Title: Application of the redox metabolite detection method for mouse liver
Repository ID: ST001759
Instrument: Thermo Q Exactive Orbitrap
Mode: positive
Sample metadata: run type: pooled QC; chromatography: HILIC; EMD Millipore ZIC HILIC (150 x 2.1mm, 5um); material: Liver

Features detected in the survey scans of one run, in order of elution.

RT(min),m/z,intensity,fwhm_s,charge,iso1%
4.10,926.813,3.2e4,23,-,-
4.10,167.154,3.2e4,41,-,-
4.10,808.580,2.8e4,23,-,-
4.10,256.175,2.3e4,24,-,-
4.12,865.802,3.5e4,63,-,-
4.12,496.420,3.0e4,38,-,-
4.15,172.141,3.4e4,295,-,-
4.17,137.046,5.4e4,18,-,-
4.17,251.077,5.1e4,18,-,-
4.17,305.303,4.1e4,174,-,-
4.17,449.293,3.5e4,148,-,-
4.17,780.705,3.4e4,66,-,-
4.17,890.815,3.3e4,30,-,-
4.17,839.785,3.0e4,15,-,-
4.17,574.494,2.8e4,21,-,-
4.17,934.873,2.7e4,23,-,-
4.17,99.055,2.4e4,18,-,-
4.20,276.180,5.9e4,24,-,-
4.20,462.925,5.8e4,32,-,-
4.20,217.118,5.3e4,20,-,-
4.20,614.482,4.4e4,275,-,-
4.20,629.553,3.7e4,12,-,-
4.20,337.143,3.6e4,131,-,-
4.20,360.977,3.5e4,163,-,-
4.20,285.200,3.3e4,75,-,-
4.20,378.357,3.2e4,42,-,-
4.20,305.171,2.7e4,46,-,-
4.20,234.149,2.6e4,54,-,-
4.20,165.113,2.2e4,8,-,-
4.22,188.130,3.0e4,21,-,-
4.22,663.452,2.7e4,24,-,-
4.25,333.299,3.8e4,223,-,-
4.25,933.864,3.6e4,66,-,-
4.25,527.435,3.0e4,27,-,-
4.25,191.128,2.4e4,37,-,-
4.25,356.222,2.1e4,11,-,-
4.27,362.211,5.1e4,183,-,-
4.27,866.812,3.3e4,32,-,-
4.27,170.118,2.4e4,33,-,-
4.27,892.828,2.4e4,26,-,-
4.30,358.201,3.7e4,178,-,-
4.30,173.154,3.5e4,242,-,-
4.30,372.319,3.2e4,43,-,-
4.30,322.258,2.9e4,36,-,-
4.30,388.342,2.4e4,53,-,-
4.30,361.222,2.4e4,12,-,-
4.30,240.180,2.2e4,15,-,-
4.30,352.305,2.0e4,17,-,-
4.30,137.096,1.9e4,11,-,-
4.33,422.337,5.2e4,257,-,-
4.33,220.182,4.5e4,555,-,-
4.33,580.322,4.1e4,80,-,-
4.33,336.105,3.3e4,257,-,-
4.33,426.209,3.1e4,15,-,-
4.33,197.154,3.0e4,47,-,-
4.33,432.387,2.9e4,20,-,-
4.33,123.080,2.9e4,18,-,-
4.33,144.175,2.6e4,9,-,-
4.33,377.326,2.4e4,33,-,-
4.33,212.164,2.1e4,24,-,-
4.35,752.514,2.9e4,21,-,-
4.38,376.305,2.8e4,11,-,-
4.38,288.253,2.4e4,14,-,-
4.40,279.180,3.0e4,30,-,-
4.40,444.404,2.5e4,15,-,-
4.40,145.986,2.2e4,23,-,-
4.40,445.120,1.9e4,27,-,-
4.43,256.263,4.5e4,367,-,-
4.43,143.082,4.2e4,75,-,-
4.43,229.086,3.7e4,104,-,-
4.43,278.269,3.5e4,393,-,-
4.43,220.133,2.9e4,57,-,-
4.43,116.071,2.9e4,12,-,-
4.43,411.179,2.9e4,23,-,-
4.43,293.195,2.7e4,20,-,-
4.43,616.477,2.6e4,51,-,-
4.43,294.263,2.4e4,21,-,-
4.43,157.086,1.9e4,11,-,-
4.43,340.267,1.9e4,12,-,-
4.45,271.092,3.3e4,20,-,-
4.45,280.105,3.2e4,193,-,-
4.45,217.107,2.9e4,36,-,-
4.45,127.075,2.6e4,50,-,-
4.45,289.055,2.4e4,11,-,-
4.45,122.060,2.2e4,18,-,-
4.50,168.123,4.2e4,205,-,-
4.50,629.553,3.0e4,32,-,-
4.50,125.096,2.8e4,53,-,-
4.50,236.113,2.7e4,12,-,-
4.53,430.953,3.0e4,18,-,-
4.53,90.091,2.9e4,11,-,-
4.53,277.179,2.7e4,23,-,-
4.53,417.376,2.4e4,18,-,-
4.55,685.616,3.0e4,9,-,-
4.55,158.190,2.8e4,24,-,-
4.58,128.071,3.5e4,56,-,-
4.60,171.076,3.3e4,23,-,-
4.60,273.253,2.9e4,18,-,-
4.63,200.164,5.1e4,80,-,-
4.63,340.268,2.8e4,11,-,-
